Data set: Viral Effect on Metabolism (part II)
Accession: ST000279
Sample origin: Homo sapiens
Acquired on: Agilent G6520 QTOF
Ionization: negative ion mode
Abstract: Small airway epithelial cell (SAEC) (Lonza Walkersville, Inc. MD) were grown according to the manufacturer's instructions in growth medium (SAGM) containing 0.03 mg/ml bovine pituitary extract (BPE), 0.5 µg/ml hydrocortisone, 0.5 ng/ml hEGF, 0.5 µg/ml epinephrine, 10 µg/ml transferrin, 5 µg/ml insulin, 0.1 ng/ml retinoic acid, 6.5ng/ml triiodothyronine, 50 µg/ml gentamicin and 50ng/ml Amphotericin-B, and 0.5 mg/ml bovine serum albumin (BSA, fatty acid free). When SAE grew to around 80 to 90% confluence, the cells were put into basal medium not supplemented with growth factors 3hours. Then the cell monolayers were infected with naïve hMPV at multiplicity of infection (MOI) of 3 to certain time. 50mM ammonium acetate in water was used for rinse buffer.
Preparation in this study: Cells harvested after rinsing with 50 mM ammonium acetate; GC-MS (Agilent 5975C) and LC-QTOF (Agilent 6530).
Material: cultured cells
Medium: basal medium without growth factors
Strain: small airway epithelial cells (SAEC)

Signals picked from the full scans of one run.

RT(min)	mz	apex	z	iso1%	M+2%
21.25	294.890	1.2e3	-	-	-
21.30	275.109	1.1e3	-	-	-
21.32	325.023	1.3e3	-	-	-
21.37	210.918	2.7e3	-	-	-
21.37	249.024	2.2e3	-	-	-
21.37	284.265	1.7e3	-	-	-
21.37	254.905	1.2e3	-	-	-
21.42	448.268	1.2e3	-	-	-
21.44	391.247	1.2e3	-	-	-
21.44	409.280	1.1e3	-	-	-
21.45	609.351	1.6e3	-	-	-
21.47	253.070	2.4e3	-	-	-
21.47	186.976	2.3e3	-	-	-
21.47	489.279	1.1e3	-	-	-
21.50	234.923	2.2e3	-	-	-
21.52	312.986	1.6e3	-	-	-
21.57	180.997	1.1e3	-	-	-
21.59	196.994	1.8e3	-	-	-
21.59	365.234	1.3e3	-	-	-
21.59	347.212	1.1e3	-	-	-
21.60	459.310	2.0e3	-	-	-
21.64	448.269	1.3e3	-	-	-
21.65	288.909	1.1e3	-	-	-
21.69	325.018	1.3e3	-	-	-
21.70	195.032	1.1e3	-	-	-
21.72	249.027	2.3e3	-	-	-
21.72	248.972	1.5e3	-	-	-
21.72	583.344	1.2e3	-	-	-
21.74	337.234	1.1e3	-	-	-
21.77	255.021	1.1e3	-	-	-
21.82	176.980	1.2e3	-	-	-
21.84	325.022	1.5e3	-	-	-
21.85	271.079	1.1e3	-	-	-
21.92	116.998	1.5e3	-	-	-
21.92	176.976	1.2e3	-	-	-
21.92	195.034	1.1e3	-	-	-
21.97	380.900	1.1e3	-	-	-
21.99	477.333	1.0e3	-	-	-
22.02	255.026	1.2e3	-	-	-
22.02	463.290	1.2e3	1	39	-
22.05	286.047	1.1e3	-	-	-
22.07	188.939	1.2e3	-	-	-
22.09	254.957	1.2e3	-	-	-
22.10	312.990	1.3e3	-	-	-
22.12	235.181	1.1e3	-	-	-
22.17	288.912	1.5e3	-	-	-
22.17	168.964	1.2e3	-	-	-
22.17	171.139	1.2e3	-	-	-
22.19	475.300	1.2e3	-	-	-
22.20	312.986	1.7e3	-	-	-
22.20	450.318	1.4e3	-	-	-
22.22	293.888	1.3e3	-	-	-
22.27	264.951	1.7e3	-	-	-
22.37	450.311	1.3e3	-	-	-
22.37	380.897	1.1e3	-	-	-
22.39	132.936	2.6e3	-	-	-
22.39	204.913	1.5e3	-	-	-
22.39	463.293	1.1e3	-	-	-
22.42	352.856	1.5e3	-	-	-
22.44	249.024	2.4e3	-	-	-
22.45	253.070	2.1e3	-	-	-
22.45	198.954	1.5e3	-	-	-
22.47	271.080	1.3e3	-	-	-
22.47	248.969	1.2e3	-	-	-
22.52	463.289	1.2e3	-	-	-
22.60	176.978	1.1e3	-	-	-
22.62	356.993	1.6e3	-	-	-
22.67	294.890	1.6e3	-	-	-
22.72	270.881	1.5e3	-	-	-
22.74	288.911	1.7e3	-	-	-
22.80	198.957	1.5e3	-	-	-
22.80	171.138	1.2e3	-	-	-
22.80	318.887	1.1e3	-	-	-
22.80	423.278	1.1e3	-	-	-
22.82	356.992	1.8e3	-	-	-
22.82	255.024	1.4e3	-	-	-
22.84	450.312	1.2e3	-	-	-
22.87	271.080	1.2e3	-	-	-
22.90	132.997	1.4e3	-	-	-
22.94	254.906	1.4e3	-	-	-
22.94	450.308	1.1e3	-	-	-
22.99	195.034	1.2e3	-	-	-
23.00	253.217	1.1e3	-	-	-
23.02	286.048	1.2e3	-	-	-
23.04	461.289	1.2e3	-	-	-
23.07	253.072	2.1e3	-	-	-
23.07	461.283	1.2e3	-	-	-
23.10	188.938	1.1e3	-	-	-
23.12	176.976	1.2e3	-	-	-
23.14	275.104	1.2e3	-	-	-
23.15	957.971	1.3e3	-	-	-
23.15	241.215	1.2e3	-	-	-
23.15	1177.239	1.2e3	-	-	-
23.15	337.235	1.2e3	-	-	-
23.15	253.214	1.1e3	-	-	-
23.22	288.914	1.7e3	-	-	-
23.22	345.013	1.4e3	1	31	-
23.24	450.315	1.4e3	-	-	-
23.24	168.965	1.3e3	-	-	-
23.25	271.028	2.4e3	-	-	-
